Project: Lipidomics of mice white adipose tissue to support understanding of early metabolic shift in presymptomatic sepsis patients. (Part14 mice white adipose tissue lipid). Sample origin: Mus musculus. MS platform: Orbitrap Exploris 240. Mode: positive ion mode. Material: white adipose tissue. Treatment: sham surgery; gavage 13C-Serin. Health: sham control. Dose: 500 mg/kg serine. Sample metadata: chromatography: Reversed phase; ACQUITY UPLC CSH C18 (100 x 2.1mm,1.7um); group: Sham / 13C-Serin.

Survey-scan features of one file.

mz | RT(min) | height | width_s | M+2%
610.505 | 6.83 | 2.7e6 | 12 | -
615.459 | 6.83 | 7.2e5 | 8 | -
772.528 | 6.84 | 1.2e6 | 8 | 16
728.521 | 6.84 | 1.1e6 | 9 | -
533.454 | 6.84 | 7.5e5 | 6 | -
493.462 | 6.84 | 7.0e5 | 6 | -
748.527 | 6.88 | 4.1e6 | 9 | 13
664.552 | 6.88 | 2.0e6 | 9 | -
454.426 | 6.88 | 1.9e6 | 7 | -
678.569 | 6.88 | 1.3e6 | 7 | -
734.512 | 6.88 | 1.1e6 | 9 | -
510.488 | 6.88 | 1.0e6 | 10 | -
700.551 | 6.88 | 8.4e5 | 17 | -
655.491 | 6.88 | 7.8e5 | 7 | -
692.583 | 6.89 | 3.8e6 | 8 | -
641.475 | 6.89 | 2.6e6 | 7 | -
724.624 | 6.89 | 1.7e6 | 6 | 13
706.599 | 6.89 | 9.3e5 | 8 | -
629.566 | 6.89 | 8.1e5 | 7 | -
582.473 | 6.90 | 5.2e6 | 10 | -
587.429 | 6.90 | 1.5e6 | 9 | -
657.449 | 6.90 | 1.1e6 | 7 | -
603.402 | 6.90 | 1.0e6 | 9 | -
515.386 | 6.90 | 6.8e5 | 12 | -
459.420 | 6.91 | 5.9e6 | 9 | 6
480.441 | 6.91 | 9.3e5 | 14 | -
537.507 | 6.91 | 7.9e5 | 11 | -
550.519 | 6.92 | 3.7e6 | 10 | 9
522.488 | 6.93 | 3.8e6 | 9 | -
778.579 | 6.93 | 1.3e6 | 11 | -
536.504 | 6.94 | 2.1e6 | 11 | -
586.541 | 6.94 | 1.2e6 | 6 | -
680.481 | 6.94 | 1.2e6 | 7 | 11
740.653 | 6.94 | 1.0e6 | 9 | -
569.418 | 6.94 | 8.9e5 | 7 | -
854.569 | 6.94 | 6.9e5 | 16 | -
564.463 | 6.95 | 3.3e6 | 7 | -
563.465 | 6.95 | 2.3e6 | 8 | -
584.525 | 6.96 | 1.7e6 | 6 | -
313.274 | 6.97 | 4.4e6 | 7 | -
561.449 | 6.97 | 3.5e6 | 7 | -
556.494 | 6.97 | 2.0e6 | 7 | -
666.567 | 6.97 | 1.8e6 | 10 | -
612.556 | 6.97 | 1.5e6 | 7 | -
539.467 | 6.97 | 9.9e5 | 7 | -
577.423 | 6.97 | 8.3e5 | 7 | -
598.541 | 6.97 | 6.9e5 | 7 | -
744.553 | 6.98 | 6.0e6 | 9 | 14
776.580 | 6.98 | 4.5e6 | 13 | -
694.598 | 6.98 | 4.2e6 | 8 | 15
643.491 | 6.98 | 2.9e6 | 8 | 14
659.464 | 6.98 | 1.3e6 | 7 | -
421.404 | 7.00 | 1.2e6 | 11 | -
792.590 | 7.01 | 3.1e6 | 30 | -
702.541 | 7.01 | 1.2e6 | 8 | -
592.494 | 7.02 | 2.2e6 | 9 | 9
425.399 | 7.02 | 1.1e6 | 8 | -
597.449 | 7.02 | 7.4e5 | 7 | -
239.237 | 7.03 | 9.3e5 | 7 | -
461.397 | 7.03 | 6.8e5 | 11 | -
648.520 | 7.04 | 6.0e6 | 8 | -
641.418 | 7.04 | 5.1e6 | 6 | 14
662.537 | 7.04 | 3.2e6 | 7 | -
793.594 | 7.04 | 1.6e6 | 28 | -
729.591 | 7.04 | 1.3e6 | 9 | -
661.522 | 7.04 | 7.8e5 | 16 | -
714.507 | 7.05 | 1.5e6 | 8 | 22
594.474 | 7.06 | 9.1e5 | 9 | -
526.449 | 7.06 | 7.0e5 | 32 | -
858.600 | 7.07 | 3.7e6 | 8 | 18
660.520 | 7.07 | 1.3e6 | 17 | -
730.597 | 7.08 | 1.1e6 | 9 | -
754.604 | 7.08 | 1.0e6 | 5 | -
726.568 | 7.08 | 9.5e5 | 7 | -
698.536 | 7.09 | 4.3e6 | 7 | -
654.567 | 7.09 | 2.8e6 | 9 | 11
618.509 | 7.09 | 1.3e6 | 7 | -
703.491 | 7.09 | 1.1e6 | 7 | 21
674.536 | 7.11 | 1.9e6 | 7 | -
646.479 | 7.11 | 1.3e6 | 8 | -
752.560 | 7.12 | 3.4e6 | 7 | 15
673.501 | 7.12 | 1.6e6 | 10 | -
679.490 | 7.12 | 6.7e5 | 7 | -
552.500 | 7.13 | 9.6e5 | 7 | -
550.481 | 7.14 | 1.8e6 | 7 | -
1464.098 | 7.14 | 9.1e5 | 5 | 46
816.505 | 7.14 | 7.6e5 | 8 | -
528.499 | 7.15 | 6.3e6 | 7 | 7
742.574 | 7.15 | 3.1e6 | 20 | -
770.511 | 7.15 | 1.8e6 | 8 | 27
437.399 | 7.15 | 9.2e5 | 8 | -
734.513 | 7.16 | 5.0e6 | 8 | 14
610.505 | 7.16 | 2.6e6 | 8 | -
772.291 | 7.16 | 1.5e6 | 5 | -
603.402 | 7.16 | 1.4e6 | 7 | -
773.294 | 7.16 | 1.3e6 | 5 | 30
534.488 | 7.16 | 1.0e6 | 9 | -
587.429 | 7.17 | 1.8e6 | 7 | -
657.507 | 7.17 | 1.6e6 | 6 | -
706.599 | 7.17 | 1.6e6 | 6 | -
